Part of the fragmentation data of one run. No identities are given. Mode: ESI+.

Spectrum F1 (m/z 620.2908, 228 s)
558.0156/31; 541.0107/14; 540.0060/100; 478.9919/7; 477.9904/37; 475.9934/22; 457.9819/6; 455.9886/22; 415.9724/12; 413.9747/10; 393.9722/17; 354.9419/6; 331.9574/12; 289.9450/7

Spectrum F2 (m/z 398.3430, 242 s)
398.3439/100; 326.1009/8; 287.8611/7; 271.0804/14; 268.0753/7; 263.1978/9; 250.8930/10; 240.9817/8; 238.9534/7; 229.0715/8; 180.9380/9; 171.1202/8; 123.0396/9; 121.0670/8

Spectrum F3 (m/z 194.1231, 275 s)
194.1243/6; 188.9335/6; 151.0560/6; 146.0461/6; 135.0447/89; 132.9234/6; 120.0853/6; 114.9958/6; 108.0539/5; 107.0501/100; 105.0728/11; 84.9603/11; 79.0585/6; 77.0440/6

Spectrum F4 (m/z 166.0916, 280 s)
155.0021/7; 147.0665/11; 128.9873/8; 120.9985/7; 120.0822/36; 119.9502/9; 109.0729/10; 102.9719/10; 98.9894/10; 97.0070/9; 91.0561/21; 85.9680/7; 84.9604/100; 81.0705/11

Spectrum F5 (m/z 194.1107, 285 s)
170.0469/7; 152.0299/11; 135.0449/100; 133.9252/9; 132.9289/12; 131.9509/8; 118.9097/6; 107.0503/38; 98.0652/8; 98.0536/6; 91.0563/10; 86.9466/8; 77.0385/6

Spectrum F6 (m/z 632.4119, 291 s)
483.2652/7; 466.2563/7; 465.2523/26; 448.2456/4; 447.2426/18; 432.2800/3; 431.2781/11; 374.2775/5; 373.2746/15; 357.2715/3; 356.2671/26; 355.2644/100; 337.2556/4; 245.1527/3

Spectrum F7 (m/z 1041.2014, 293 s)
857.5331/10; 856.5332/38; 855.5278/71; 818.5801/15; 817.5848/27; 633.4156/27; 632.9127/80; 632.4128/100; 623.9044/11; 623.4095/16; 374.2791/13; 373.2748/83; 356.2680/11; 355.2632/21

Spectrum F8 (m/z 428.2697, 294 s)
411.2217/7; 374.2787/3; 373.2729/5; 357.2735/4; 356.2676/31; 355.2640/100; 337.2535/3; 255.2114/3; 247.1693/3; 245.1543/5; 241.1957/2; 213.1644/3; 199.1510/3; 147.1179/3

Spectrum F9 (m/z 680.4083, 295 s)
651.3829/7; 632.9172/8; 632.4104/9; 465.2488/9; 437.2749/10; 431.2777/6; 428.2728/8; 410.2509/6; 374.2769/8; 373.2742/33; 357.2679/8; 356.2659/23; 355.2647/100; 337.2547/6

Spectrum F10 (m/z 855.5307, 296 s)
855.5344/100; 643.3890/7; 484.2483/6; 483.2673/26; 477.7114/6; 466.2596/24; 465.2511/61; 453.2571/27; 447.2411/29; 435.2115/7; 432.2989/6; 431.2864/8; 356.2662/6; 337.1590/6

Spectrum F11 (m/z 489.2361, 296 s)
483.2617/18; 465.2514/100; 453.2536/19; 448.2482/10; 447.2428/68; 433.2362/10; 431.2759/34; 430.2392/10; 429.2340/36; 411.2242/32; 252.1364/9; 199.1510/10; 82.9455/21; 80.9490/29

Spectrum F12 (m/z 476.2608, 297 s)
466.2493/13; 465.2536/77; 456.2503/16; 449.2722/12; 448.2458/26; 447.2411/64; 433.2887/9; 432.2823/15; 429.2360/9; 373.2685/16; 357.2700/14; 356.2664/42; 355.2625/100; 227.1472/10

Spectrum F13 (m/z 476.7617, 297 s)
466.2638/17; 465.2541/69; 448.2484/19; 447.2398/35; 437.2692/10; 433.2834/15; 425.1331/12; 412.1857/10; 405.1938/10; 356.2651/69; 355.2626/100; 250.0520/10; 187.1483/9; 90.9764/10

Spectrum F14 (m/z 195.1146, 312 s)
136.9267/5; 136.0972/5; 136.0466/5; 135.0447/100; 121.0819/6; 120.9827/6; 117.0331/5; 110.9225/6; 109.0548/6; 107.0513/15; 98.0591/5; 89.0396/6; 84.9621/5; 82.0666/5

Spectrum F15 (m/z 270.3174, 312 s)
270.3191/79; 234.9626/9; 211.9156/9; 193.0404/8; 189.0233/10; 186.9239/7; 186.2231/100; 182.8083/11; 166.9902/9; 142.0200/9; 121.1024/8; 85.1039/10; 83.0626/11; 80.9492/8

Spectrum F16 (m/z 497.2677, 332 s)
471.1759/12; 438.1937/40; 437.1916/100; 396.9078/11; 366.8464/11; 346.8752/11; 334.0710/11; 277.0707/27; 259.0673/12; 244.9231/15; 194.9930/11; 185.0131/18; 143.0049/12; 83.0608/49

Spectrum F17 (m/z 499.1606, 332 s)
438.2049/20; 437.1931/69; 326.0443/15; 277.0702/19; 268.9916/14; 265.0789/23; 259.0642/24; 252.9219/16; 235.9530/16; 213.1646/14; 161.0139/18; 143.0014/22; 124.9925/23; 83.0616/100

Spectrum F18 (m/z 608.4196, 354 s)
468.2765/3; 467.2682/13; 450.2597/7; 449.2560/28; 432.2519/3; 431.2471/17; 412.2740/3; 403.2656/4; 359.2868/4; 358.2820/28; 357.2795/100; 340.2712/3; 339.2702/4; 195.1388/4

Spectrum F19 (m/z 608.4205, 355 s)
608.4151/4; 468.2728/5; 467.2716/12; 450.2638/7; 449.2600/21; 432.2525/6; 431.2480/21; 412.2744/5; 403.2673/4; 359.2888/5; 358.2826/26; 357.2796/100; 339.2698/4; 247.1710/3

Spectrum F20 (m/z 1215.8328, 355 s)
830.5613/2; 829.5530/13; 827.5405/2; 826.5497/4; 825.5447/13; 824.5424/55; 823.5393/100; 437.2655/5; 431.2568/5

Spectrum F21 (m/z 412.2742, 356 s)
395.2233/9; 358.2832/18; 357.2805/100; 247.1705/8; 243.2101/6; 229.1971/5; 221.1592/5; 201.1660/9; 181.1222/7; 175.1476/5; 161.1334/6; 135.1167/5; 121.1025/7; 109.1021/4

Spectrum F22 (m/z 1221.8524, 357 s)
832.5703/2; 831.5628/13; 830.5598/53; 829.5555/100; 828.5361/2; 827.5348/4; 826.5522/3; 825.5455/18; 824.5459/19; 823.5380/4; 438.2681/9; 437.2641/47

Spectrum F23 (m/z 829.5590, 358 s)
829.5568/38; 825.5458/7; 757.5176/7; 627.8877/3; 627.4020/5; 455.2704/5; 439.2831/4; 438.2690/26; 438.1983/8; 437.2657/100; 437.1968/54; 433.2995/7; 416.2887/7; 415.2824/13

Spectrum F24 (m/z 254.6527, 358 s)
225.1326/100; 216.1314/26; 197.1020/35; 184.0947/24; 178.0968/38; 177.0884/57; 171.0891/32; 170.0776/33; 164.0881/23; 144.0640/29; 143.0563/44; 119.0870/63; 109.1015/28; 81.0719/33

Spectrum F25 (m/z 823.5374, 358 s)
823.5352/100; 628.8914/5; 627.9052/15; 627.4269/9; 627.3764/6; 609.3898/6; 467.2778/11; 449.2584/14; 437.2583/16; 433.2966/9; 432.2483/10; 431.2710/10; 415.2850/10; 357.2760/11

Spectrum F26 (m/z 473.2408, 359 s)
467.2712/12; 449.2599/44; 437.2647/25; 434.3253/9; 433.2902/23; 432.2656/11; 431.2480/66; 416.2818/17; 415.2796/100; 413.2332/44; 400.2181/9; 349.6747/12; 82.9455/12; 80.9489/58

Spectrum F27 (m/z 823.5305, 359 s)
823.5352/100; 733.1257/8; 618.8995/12; 609.8780/8; 467.2693/26; 450.2680/19; 449.2561/28; 438.2552/8; 437.2670/30; 437.1967/11; 432.2513/18; 431.7689/7; 431.2519/16; 357.2825/12

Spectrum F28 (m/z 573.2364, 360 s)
570.3384/8; 532.1503/8; 518.2640/9; 505.2525/25; 495.0959/8; 475.1863/8; 441.7401/9; 438.2706/35; 437.2672/100; 415.2688/7; 378.8888/9; 368.8908/9; 316.9105/11; 195.1380/8

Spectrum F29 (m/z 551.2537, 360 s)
533.1981/6; 505.2469/17; 495.1601/7; 438.2636/28; 437.2650/100; 431.2499/7; 421.1714/7; 399.2573/6; 376.2808/6; 264.2020/7; 217.1355/6; 162.0224/6; 158.9635/10; 128.9555/7

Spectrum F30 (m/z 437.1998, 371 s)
437.1933/100; 435.2709/6; 354.8885/6; 322.8904/12; 283.1235/7; 273.0643/8; 254.9058/6; 236.9232/13; 213.0978/8; 184.8887/9; 164.9217/7; 158.9628/6; 128.9544/18; 81.0704/11

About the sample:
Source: Cutibacterium acnes
Acquired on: maXis
Preparation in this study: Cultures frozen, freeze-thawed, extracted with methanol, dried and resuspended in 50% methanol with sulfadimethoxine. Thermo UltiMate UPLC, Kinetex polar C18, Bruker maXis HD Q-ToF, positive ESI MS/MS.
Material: bacterial culture
Medium: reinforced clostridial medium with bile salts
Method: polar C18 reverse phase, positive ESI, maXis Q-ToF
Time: 72 h anaerobic incubation
Strain: Propionibacterium acnes HL027PA1
Extract: methanol
Project: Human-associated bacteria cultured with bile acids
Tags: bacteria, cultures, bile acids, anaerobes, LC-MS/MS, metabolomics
